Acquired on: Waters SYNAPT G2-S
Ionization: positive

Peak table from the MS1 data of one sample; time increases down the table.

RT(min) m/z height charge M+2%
0.55 126.965 5.6e2 - -
1.08 141.953 2.4e3 - -
1.08 84.952 1.5e3 - -
1.08 230.888 6.3e2 - -
1.08 214.914 6.2e2 - -
1.13 280.094 6.5e2 - -
1.15 288.923 7.0e2 - -
1.16 226.948 4.5e2 - -
1.17 90.969 5.1e2 - -
1.17 301.076 6.7e2 - -
1.23 195.908 5.6e2 - -
1.25 170.973 8.4e2 - -
1.25 268.912 6.0e2 - -
1.25 190.929 5.5e2 - -
1.25 184.989 5.2e2 - -
1.39 156.037 4.8e2 - -
1.41 191.937 5.0e2 - -
1.61 280.097 8.8e2 - -
1.63 192.945 4.8e2 - -
1.92 137.982 9.5e2 1 -
1.96 170.972 5.5e2 - -
2.08 191.139 6.5e2 1 -
2.26 280.098 7.3e2 - -
2.40 191.937 5.6e2 - -
2.67 98.954 5.3e2 - -
2.88 98.954 4.7e2 - -
2.91 134.936 5.1e2 - -
2.91 170.973 4.7e2 - -
2.99 98.955 4.6e2 - -
3.00 137.982 6.3e2 - -
3.05 156.036 4.8e2 - -
3.14 170.972 5.7e2 - -
3.34 98.954 5.6e2 - -
3.42 280.096 8.9e2 - -
3.43 98.955 5.0e2 - -
3.66 301.076 4.8e2 - -
3.69 139.982 4.6e2 - -
3.86 280.098 7.1e2 - -
3.97 191.139 8.3e2 - -
4.05 200.142 4.5e2 - -
4.11 98.954 4.6e2 - -
4.18 194.113 5.5e2 - -
4.35 173.074 9.5e2 - -
4.37 137.981 8.1e2 1 -
4.39 139.982 4.8e2 - -
4.50 301.078 5.2e2 - -
4.78 194.114 4.9e2 - -
4.92 137.982 8.1e2 - -
4.97 218.105 4.8e2 - -
4.98 72.930 7.4e2 - -
5.00 217.102 2.7e3 - -
5.04 137.981 9.7e2 - -
5.05 280.096 8.8e2 - -
5.11 98.954 5.2e2 - -
5.15 173.073 5.8e2 - -
5.25 219.051 8.9e2 - -
5.25 157.078 1.2e3 - -
5.44 261.130 1.7e3 1 -
5.47 239.146 6.4e2 - -
5.65 144.075 4.6e2 - -
5.87 305.157 9.9e2 1 -
5.89 139.982 4.9e2 - -
5.89 231.117 4.6e2 - -
6.09 231.118 5.7e2 - -
6.18 349.187 7.1e2 - -
6.20 327.204 7.1e2 1 -
6.24 141.953 8.1e2 - -
6.27 192.945 4.6e2 - -
6.29 191.139 5.8e2 - -
6.30 231.117 4.6e2 - -
6.39 280.096 8.9e2 - -
6.39 191.938 6.0e2 - -
6.40 104.002 4.8e2 - -
6.41 213.106 1.8e3 - -
6.41 195.908 4.6e2 - -
6.48 393.216 1.0e3 - -
6.48 371.233 7.1e2 - -
6.48 301.076 5.0e2 - -
6.48 409.191 4.8e2 - -
6.50 388.259 6.0e2 - -
6.51 173.075 6.0e2 - -
6.66 215.122 1.2e4 1 -
6.66 277.095 8.3e2 - -
6.72 264.020 6.2e3 1 -
6.72 248.055 1.9e3 - -
6.72 321.022 1.7e3 - -
6.72 270.038 1.5e3 - -
6.72 126.016 1.1e3 - -
6.72 305.050 1.0e3 - -
6.72 163.964 8.3e2 - -
6.72 311.014 8.2e2 - -
6.72 279.993 4.5e2 - -
6.74 437.246 8.7e2 - -
6.74 415.261 7.5e2 1 -
6.85 98.955 5.3e2 - -
6.94 459.290 4.8e2 - -
6.94 476.319 9.5e2 - -
6.94 481.274 7.5e2 1 -
7.01 191.139 5.4e2 - -
7.03 199.091 5.3e2 - -
